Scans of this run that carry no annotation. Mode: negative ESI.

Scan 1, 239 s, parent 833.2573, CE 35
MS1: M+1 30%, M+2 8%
| m/z | rel. int. |
|---|---|
| 135.031 | 55 |
| 150.042 | 468 |
| 267.073 | 259 |
| 282.084 | 999 |
| 565.174 | 36 |

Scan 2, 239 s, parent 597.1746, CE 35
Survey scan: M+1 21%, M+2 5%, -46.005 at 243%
| m/z | rel. int. |
|---|---|
| 61.988 | 94 |
| 135.031 | 294 |
| 136.034 | 101 |
| 150.042 | 505 |
| 151.039 | 46 |
| 151.045 | 101 |
| 267.073 | 999 |
| 268.077 | 414 |
| 282.084 | 635 |
| 283.088 | 369 |

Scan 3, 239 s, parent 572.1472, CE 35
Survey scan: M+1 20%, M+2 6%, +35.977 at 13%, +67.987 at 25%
| m/z | rel. int. |
|---|---|
| 69.917 | 40 |
| 135.031 | 615 |
| 150.042 | 543 |
| 267.073 | 999 |
| 268.077 | 44 |
| 282.084 | 505 |
| 470.327 | 37 |
| 510.281 | 43 |
| 515.813 | 40 |
| 572.147 | 488 |

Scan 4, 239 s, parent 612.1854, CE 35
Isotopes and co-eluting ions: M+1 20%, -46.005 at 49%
| m/z | rel. int. |
|---|---|
| 61.988 | 190 |
| 150.042 | 757 |
| 151.039 | 35 |
| 151.045 | 156 |
| 282.084 | 999 |
| 283.088 | 619 |
| 345.079 | 38 |

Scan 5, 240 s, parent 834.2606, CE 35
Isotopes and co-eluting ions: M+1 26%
| m/z | rel. int. |
|---|---|
| 61.915 | 307 |
| 119.023 | 309 |
| 150.042 | 916 |
| 172.086 | 309 |
| 267.073 | 530 |
| 282.084 | 999 |
| 733.472 | 382 |

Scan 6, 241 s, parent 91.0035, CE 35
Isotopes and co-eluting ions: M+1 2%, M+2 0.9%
| m/z | rel. int. |
|---|---|
| 50.388 | 790 |
| 53.995 | 790 |
| 56.653 | 859 |
| 61.137 | 771 |
| 63.457 | 841 |
| 64.280 | 857 |
| 65.026 | 859 |
| 72.193 | 923 |
| 76.148 | 999 |
| 84.327 | 775 |

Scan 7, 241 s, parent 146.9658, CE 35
| m/z | rel. int. |
|---|---|
| 61.988 | 999 |

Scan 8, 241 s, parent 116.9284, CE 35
| m/z | rel. int. |
|---|---|
| 53.962 | 32 |
| 59.013 | 31 |
| 73.029 | 108 |
| 99.925 | 999 |
| 116.928 | 672 |

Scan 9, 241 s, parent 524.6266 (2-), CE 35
| m/z | rel. int. |
|---|---|
| 78.959 | 401 |
| 128.035 | 177 |
| 158.925 | 276 |
| 189.088 | 461 |
| 272.958 | 167 |
| 300.120 | 149 |
| 384.984 | 165 |
| 402.994 | 461 |
| 524.626 | 999 |
| 646.258 | 174 |

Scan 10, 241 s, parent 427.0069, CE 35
| m/z | rel. int. |
|---|---|
| 81.898 | 887 |
| 104.046 | 941 |
| 150.042 | 995 |
| 170.000 | 919 |
| 173.091 | 878 |
| 224.847 | 999 |

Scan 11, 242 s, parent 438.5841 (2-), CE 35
| m/z | rel. int. |
|---|---|
| 78.959 | 999 |
| 96.969 | 244 |
| 111.020 | 198 |
| 128.035 | 620 |
| 158.925 | 436 |
| 272.957 | 215 |
| 289.104 | 237 |
| 323.028 | 266 |
| 402.995 | 525 |
| 438.584 | 412 |

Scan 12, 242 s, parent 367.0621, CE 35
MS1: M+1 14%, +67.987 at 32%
| m/z | rel. int. |
|---|---|
| 61.988 | 381 |
| 117.857 | 245 |
| 123.962 | 225 |
| 133.015 | 332 |
| 150.042 | 999 |
| 224.745 | 203 |
| 255.912 | 232 |
| 282.084 | 927 |
| 362.858 | 296 |

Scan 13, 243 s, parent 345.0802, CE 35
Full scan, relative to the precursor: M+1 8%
| m/z | rel. int. |
|---|---|
| 61.988 | 999 |
| 69.989 | 108 |
| 261.069 | 109 |
| 300.769 | 121 |

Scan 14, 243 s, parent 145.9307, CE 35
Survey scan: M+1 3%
| m/z | rel. int. |
|---|---|
| 54.995 | 245 |
| 61.988 | 999 |
| 70.071 | 234 |
| 98.958 | 273 |
| 108.970 | 264 |
| 130.927 | 267 |

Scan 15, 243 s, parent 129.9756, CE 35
| m/z | rel. int. |
|---|---|
| 61.988 | 999 |

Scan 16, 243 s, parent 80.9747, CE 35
| m/z | rel. int. |
|---|---|
| 54.631 | 954 |
| 78.118 | 999 |

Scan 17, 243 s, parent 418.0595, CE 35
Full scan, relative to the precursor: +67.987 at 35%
| m/z | rel. int. |
|---|---|
| 61.988 | 913 |
| 63.029 | 513 |
| 131.952 | 587 |
| 146.965 | 999 |
| 282.084 | 669 |
| 378.921 | 566 |

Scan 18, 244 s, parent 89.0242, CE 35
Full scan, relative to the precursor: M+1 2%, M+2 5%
| m/z | rel. int. |
|---|---|
| 54.700 | 146 |
| 65.819 | 222 |
| 68.568 | 142 |
| 72.800 | 138 |
| 83.211 | 152 |
| 89.024 | 999 |

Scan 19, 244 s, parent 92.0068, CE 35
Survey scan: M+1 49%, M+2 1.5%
| m/z | rel. int. |
|---|---|
| 54.925 | 922 |
| 56.157 | 999 |
| 71.065 | 951 |

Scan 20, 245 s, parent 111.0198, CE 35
| m/z | rel. int. |
|---|---|
| 55.364 | 658 |
| 72.411 | 594 |
| 72.671 | 606 |
| 73.557 | 588 |
| 80.253 | 597 |
| 83.531 | 705 |
| 94.647 | 640 |
| 99.184 | 715 |
| 111.020 | 999 |

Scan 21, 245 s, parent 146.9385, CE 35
| m/z | rel. int. |
|---|---|
| 61.988 | 999 |

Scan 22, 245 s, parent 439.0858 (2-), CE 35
| m/z | rel. int. |
|---|---|
| 78.959 | 999 |
| 96.969 | 260 |
| 111.019 | 408 |
| 128.035 | 599 |
| 158.925 | 440 |
| 160.061 | 216 |
| 272.957 | 186 |
| 323.028 | 275 |
| 402.995 | 598 |
| 439.086 | 181 |

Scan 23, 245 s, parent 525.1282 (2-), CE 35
| m/z | rel. int. |
|---|---|
| 78.959 | 653 |
| 111.019 | 224 |
| 128.035 | 340 |
| 158.925 | 486 |
| 189.088 | 660 |
| 300.120 | 230 |
| 384.984 | 234 |
| 402.994 | 999 |
| 515.620 | 246 |
| 525.126 | 537 |

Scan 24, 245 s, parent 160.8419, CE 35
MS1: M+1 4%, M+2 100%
| m/z | rel. int. |
|---|---|
| 104.986 | 281 |
| 135.957 | 230 |
| 148.067 | 216 |
| 149.883 | 241 |
| 160.842 | 999 |

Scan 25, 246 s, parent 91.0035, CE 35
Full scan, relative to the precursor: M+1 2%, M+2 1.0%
| m/z | rel. int. |
|---|---|
| 50.069 | 789 |
| 52.953 | 820 |
| 55.944 | 792 |
| 58.021 | 960 |
| 74.048 | 999 |
| 74.904 | 873 |
| 84.925 | 911 |

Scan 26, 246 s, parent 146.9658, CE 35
| m/z | rel. int. |
|---|---|
| 61.988 | 999 |

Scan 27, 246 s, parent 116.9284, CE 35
| m/z | rel. int. |
|---|---|
| 73.029 | 138 |
| 99.925 | 999 |
| 108.917 | 33 |
| 116.928 | 638 |

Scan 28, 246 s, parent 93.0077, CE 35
| m/z | rel. int. |
|---|---|
| 52.432 | 792 |
| 60.551 | 999 |
| 63.845 | 830 |
| 64.560 | 855 |

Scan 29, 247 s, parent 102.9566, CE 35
| m/z | rel. int. |
|---|---|
| 54.043 | 999 |
| 63.406 | 817 |
| 64.939 | 790 |
| 66.221 | 875 |
| 72.654 | 724 |
| 72.967 | 791 |
| 73.353 | 818 |
| 77.442 | 892 |

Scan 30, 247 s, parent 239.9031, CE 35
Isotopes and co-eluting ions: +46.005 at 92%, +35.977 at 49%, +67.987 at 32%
| m/z | rel. int. |
|---|---|
| 61.988 | 999 |
| 142.186 | 662 |
| 153.030 | 693 |
| 172.137 | 778 |
| 235.901 | 783 |

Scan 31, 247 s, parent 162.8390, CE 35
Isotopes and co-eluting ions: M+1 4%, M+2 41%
| m/z | rel. int. |
|---|---|
| 51.074 | 234 |
| 57.933 | 252 |
| 61.988 | 268 |
| 83.882 | 290 |
| 94.925 | 276 |
| 102.961 | 253 |
| 118.142 | 234 |
| 118.992 | 283 |
| 162.839 | 999 |

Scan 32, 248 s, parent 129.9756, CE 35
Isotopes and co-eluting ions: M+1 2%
| m/z | rel. int. |
|---|---|
| 61.988 | 999 |

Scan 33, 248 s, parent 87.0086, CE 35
| m/z | rel. int. |
|---|---|
| 53.313 | 623 |
| 64.285 | 818 |
| 67.269 | 695 |
| 81.129 | 946 |
| 81.178 | 999 |
| 84.147 | 763 |

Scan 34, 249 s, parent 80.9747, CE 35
| m/z | rel. int. |
|---|---|
| 56.059 | 744 |
| 64.711 | 754 |
| 69.756 | 767 |
| 73.395 | 803 |
| 74.115 | 999 |
| 76.471 | 746 |

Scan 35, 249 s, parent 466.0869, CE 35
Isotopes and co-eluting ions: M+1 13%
| m/z | rel. int. |
|---|---|
| 78.959 | 999 |
| 96.969 | 451 |
| 111.019 | 238 |
| 150.001 | 309 |
| 164.987 | 235 |
| 211.001 | 701 |
| 255.736 | 195 |
| 388.427 | 195 |
| 423.189 | 208 |
| 466.087 | 712 |

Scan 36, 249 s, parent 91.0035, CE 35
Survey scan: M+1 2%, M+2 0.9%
| m/z | rel. int. |
|---|---|
| 56.071 | 988 |
| 58.620 | 867 |
| 67.773 | 944 |
| 73.576 | 975 |
| 86.347 | 999 |

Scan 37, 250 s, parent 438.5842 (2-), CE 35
| m/z | rel. int. |
|---|---|
| 78.959 | 999 |
| 96.969 | 191 |
| 111.019 | 235 |
| 128.035 | 560 |
| 158.925 | 405 |
| 272.957 | 252 |
| 323.028 | 276 |
| 402.995 | 512 |
| 438.584 | 399 |
| 474.172 | 191 |

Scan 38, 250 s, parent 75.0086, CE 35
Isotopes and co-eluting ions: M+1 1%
| m/z | rel. int. |
|---|---|
| 75.008 | 999 |

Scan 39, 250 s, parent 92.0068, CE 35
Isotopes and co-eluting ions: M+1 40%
| m/z | rel. int. |
|---|---|
| 53.834 | 999 |
| 63.412 | 902 |
| 63.953 | 890 |

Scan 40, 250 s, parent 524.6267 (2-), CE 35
| m/z | rel. int. |
|---|---|
| 78.959 | 583 |
| 128.035 | 261 |
| 158.925 | 310 |
| 189.088 | 486 |
| 272.957 | 230 |
| 300.120 | 199 |
| 384.984 | 200 |
| 402.994 | 584 |
| 515.619 | 195 |
| 524.626 | 999 |

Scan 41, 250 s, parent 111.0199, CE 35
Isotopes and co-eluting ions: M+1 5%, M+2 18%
| m/z | rel. int. |
|---|---|
| 57.630 | 678 |
| 62.342 | 766 |
| 82.314 | 592 |
| 83.502 | 747 |
| 85.223 | 716 |
| 86.043 | 637 |
| 111.020 | 999 |

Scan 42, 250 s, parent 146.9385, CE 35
| m/z | rel. int. |
|---|---|
| 61.988 | 999 |

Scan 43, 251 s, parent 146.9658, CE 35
| m/z | rel. int. |
|---|---|
| 61.988 | 999 |

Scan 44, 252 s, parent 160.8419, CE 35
| m/z | rel. int. |
|---|---|
| 51.895 | 277 |
| 56.922 | 290 |
| 90.920 | 273 |
| 160.841 | 999 |

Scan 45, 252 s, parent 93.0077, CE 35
| m/z | rel. int. |
|---|---|
| 50.522 | 999 |
| 51.875 | 917 |
| 80.505 | 986 |

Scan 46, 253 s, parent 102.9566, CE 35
| m/z | rel. int. |
|---|---|
| 52.453 | 796 |
| 58.752 | 859 |
| 63.710 | 823 |
| 69.897 | 859 |
| 91.854 | 999 |
| 100.324 | 908 |

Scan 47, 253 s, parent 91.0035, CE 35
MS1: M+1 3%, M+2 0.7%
| m/z | rel. int. |
|---|---|
| 58.604 | 925 |
| 59.976 | 977 |
| 72.472 | 999 |
| 73.051 | 850 |
| 74.127 | 861 |
| 85.106 | 976 |

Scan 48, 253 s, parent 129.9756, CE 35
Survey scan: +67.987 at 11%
| m/z | rel. int. |
|---|---|
| 61.988 | 999 |

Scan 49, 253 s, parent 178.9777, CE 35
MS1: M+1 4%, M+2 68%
| m/z | rel. int. |
|---|---|
| 54.997 | 129 |
| 68.991 | 163 |
| 90.998 | 999 |
| 111.911 | 150 |
| 134.988 | 788 |
| 162.185 | 151 |
| 178.978 | 248 |

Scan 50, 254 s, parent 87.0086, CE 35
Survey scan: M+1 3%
| m/z | rel. int. |
|---|---|
| 50.680 | 692 |
| 51.433 | 669 |
| 56.277 | 729 |
| 56.566 | 723 |
| 59.022 | 702 |
| 60.729 | 691 |
| 62.149 | 692 |
| 66.806 | 784 |
| 84.966 | 999 |
| 87.008 | 789 |

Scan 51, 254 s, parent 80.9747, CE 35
| m/z | rel. int. |
|---|---|
| 51.607 | 927 |
| 59.235 | 899 |
| 60.387 | 955 |
| 63.289 | 999 |
| 75.536 | 984 |
| 76.119 | 960 |

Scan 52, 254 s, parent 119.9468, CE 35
| m/z | rel. int. |
|---|---|
| 58.848 | 88 |
| 59.540 | 103 |
| 61.988 | 999 |
| 64.049 | 96 |
| 69.766 | 102 |
| 72.683 | 92 |
| 92.744 | 90 |
| 98.664 | 103 |
| 101.275 | 112 |
| 114.335 | 90 |

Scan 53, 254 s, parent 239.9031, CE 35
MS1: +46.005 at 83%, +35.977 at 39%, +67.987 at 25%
| m/z | rel. int. |
|---|---|
| 67.057 | 933 |
| 100.015 | 832 |
| 118.044 | 923 |
| 129.082 | 999 |

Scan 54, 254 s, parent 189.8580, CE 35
| m/z | rel. int. |
|---|---|
| 51.973 | 96 |
| 61.988 | 576 |
| 84.896 | 107 |
| 101.951 | 178 |
| 143.865 | 999 |
| 154.095 | 107 |
| 161.875 | 295 |
| 185.006 | 109 |

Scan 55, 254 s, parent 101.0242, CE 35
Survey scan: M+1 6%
| m/z | rel. int. |
|---|---|
| 54.029 | 768 |
| 55.326 | 857 |
| 57.034 | 999 |
| 58.787 | 715 |
| 77.185 | 790 |
| 78.654 | 849 |

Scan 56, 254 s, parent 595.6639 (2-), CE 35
| m/z | rel. int. |
|---|---|
| 78.959 | 547 |
| 111.020 | 124 |
| 158.925 | 286 |
| 173.544 | 95 |
| 272.957 | 171 |
| 384.986 | 155 |
| 402.995 | 366 |
| 442.195 | 149 |
| 595.663 | 999 |
| 603.265 | 129 |

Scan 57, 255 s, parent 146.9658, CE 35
| m/z | rel. int. |
|---|---|
| 61.988 | 999 |

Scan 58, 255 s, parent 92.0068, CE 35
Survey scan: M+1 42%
| m/z | rel. int. |
|---|---|
| 53.100 | 930 |
| 76.592 | 999 |
| 86.765 | 918 |

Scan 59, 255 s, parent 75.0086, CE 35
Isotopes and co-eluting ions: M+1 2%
| m/z | rel. int. |
|---|---|
| 51.450 | 121 |
| 57.657 | 115 |
| 75.009 | 999 |

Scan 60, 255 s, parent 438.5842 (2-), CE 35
| m/z | rel. int. |
|---|---|
| 78.959 | 999 |
| 111.020 | 271 |
| 128.035 | 545 |
| 158.925 | 413 |
| 160.061 | 185 |
| 272.957 | 196 |
| 289.104 | 177 |
| 323.028 | 267 |
| 402.995 | 584 |
| 438.583 | 486 |

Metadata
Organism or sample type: Vibrio cholerae
MS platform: Thermo Fusion Orbitrap
Strain: N16961 background
Method: rp neg
Material: bacterial cells
This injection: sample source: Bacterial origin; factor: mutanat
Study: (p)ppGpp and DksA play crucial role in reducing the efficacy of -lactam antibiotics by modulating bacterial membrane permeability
